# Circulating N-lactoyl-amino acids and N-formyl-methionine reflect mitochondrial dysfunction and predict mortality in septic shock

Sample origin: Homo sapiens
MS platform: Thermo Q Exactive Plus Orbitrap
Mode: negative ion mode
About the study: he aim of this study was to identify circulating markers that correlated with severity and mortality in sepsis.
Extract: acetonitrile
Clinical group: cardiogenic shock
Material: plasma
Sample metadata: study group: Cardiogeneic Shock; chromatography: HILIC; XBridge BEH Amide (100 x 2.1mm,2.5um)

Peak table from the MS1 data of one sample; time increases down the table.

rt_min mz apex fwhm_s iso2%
3.31 222.077 1.4e5 9 -
3.31 187.025 1.2e5 10 -
3.31 271.155 1.0e5 14 -
3.31 284.775 1.0e5 9 -
3.31 361.151 9.9e4 16 -
3.31 371.138 9.7e4 16 -
3.31 227.056 9.6e4 15 -
3.31 186.077 8.8e4 10 -
3.31 134.047 8.8e4 41 -
3.31 216.124 8.3e4 19 -
3.31 292.071 7.4e4 7 -
3.31 286.772 7.0e4 10 -
3.33 313.057 7.2e5 13 -
3.33 248.096 6.8e5 16 -
3.33 263.064 6.1e5 13 -
3.33 113.024 5.0e5 17 -
3.33 245.061 3.6e5 9 -
3.33 267.135 3.1e5 14 -
3.33 476.183 2.9e5 13 -
3.33 313.120 2.6e5 13 -
3.33 225.065 2.6e5 8 -
3.33 244.138 2.5e5 10 -
3.33 210.842 2.4e5 10 -
3.33 149.025 2.4e5 8 -
3.33 285.125 2.4e5 9 -
3.33 268.801 2.3e5 14 -
3.33 174.964 1.9e5 8 -
3.33 239.093 1.8e5 14 -
3.33 261.087 1.7e5 5 -
3.33 266.804 1.7e5 12 -
3.33 371.105 1.5e5 15 -
3.33 138.056 1.5e5 14 -
3.33 329.153 1.2e5 13 -
3.33 333.039 1.1e5 8 -
3.33 173.057 1.1e5 12 -
3.33 149.046 1.0e5 10 -
3.33 212.839 1.0e5 10 -
3.33 112.064 9.3e4 12 -
3.33 799.297 9.1e4 8 -
3.33 373.102 9.1e4 15 -
3.33 294.993 8.4e4 14 -
3.33 279.112 8.4e4 5 -
3.33 204.067 7.9e4 15 -
3.33 301.052 7.7e4 15 -
3.33 342.078 7.7e4 13 -
3.33 149.072 7.7e4 7 -
3.33 387.133 6.5e4 10 -
3.33 236.057 5.5e4 7 -
3.33 433.236 5.4e4 12 -
3.35 204.030 4.1e5 14 -
3.35 257.176 3.4e5 8 -
3.35 108.902 3.3e5 48 -
3.35 190.055 2.8e5 12 -
3.35 110.899 2.6e5 45 -
3.35 293.176 2.3e5 14 -
3.35 213.017 2.2e5 16 -
3.35 277.096 2.1e5 8 -
3.35 182.013 2.0e5 16 -
3.35 167.002 1.6e5 19 -
3.35 231.028 1.6e5 9 -
3.35 220.062 1.6e5 10 -
3.35 311.078 1.6e5 7 -
3.35 315.135 1.4e5 14 -
3.35 208.062 1.3e5 10 -
3.35 222.968 1.3e5 13 -
3.35 268.065 1.1e5 13 -
3.35 238.109 1.1e5 18 -
3.35 307.067 1.1e5 8 -
3.35 275.036 1.0e5 14 -
3.35 152.072 1.0e5 12 -
3.35 309.102 9.8e4 14 -
3.35 269.176 9.6e4 14 -
3.35 253.145 9.0e4 12 -
3.35 184.038 7.6e4 6 -
3.35 256.132 7.0e4 15 -
3.35 176.961 6.8e4 8 -
3.35 219.124 6.1e4 8 -
3.35 203.129 5.7e4 8 -
3.35 221.971 5.0e4 12 -
3.35 385.151 4.6e4 15 -
3.35 442.142 4.5e4 9 -
3.37 166.018 9.3e5 15 -
3.37 197.046 7.2e5 10 -
3.37 249.088 4.1e5 8 -
3.37 200.035 3.9e5 6 -
3.37 220.971 3.9e5 11 -
3.37 134.037 3.2e5 9 -
3.37 188.093 3.2e5 13 -
3.37 258.992 2.6e5 10 -
3.37 329.001 2.5e5 12 -
3.37 151.040 2.3e5 28 -
3.37 119.050 1.8e5 10 -
3.37 158.939 1.6e5 14 -
3.37 156.067 1.6e5 20 -
3.37 107.050 1.3e5 23 -
3.37 330.998 1.2e5 12 -
3.37 202.032 1.2e5 7 -
3.37 148.035 9.9e4 6 -
3.37 115.004 9.8e4 15 -
3.37 172.098 9.3e4 19 -
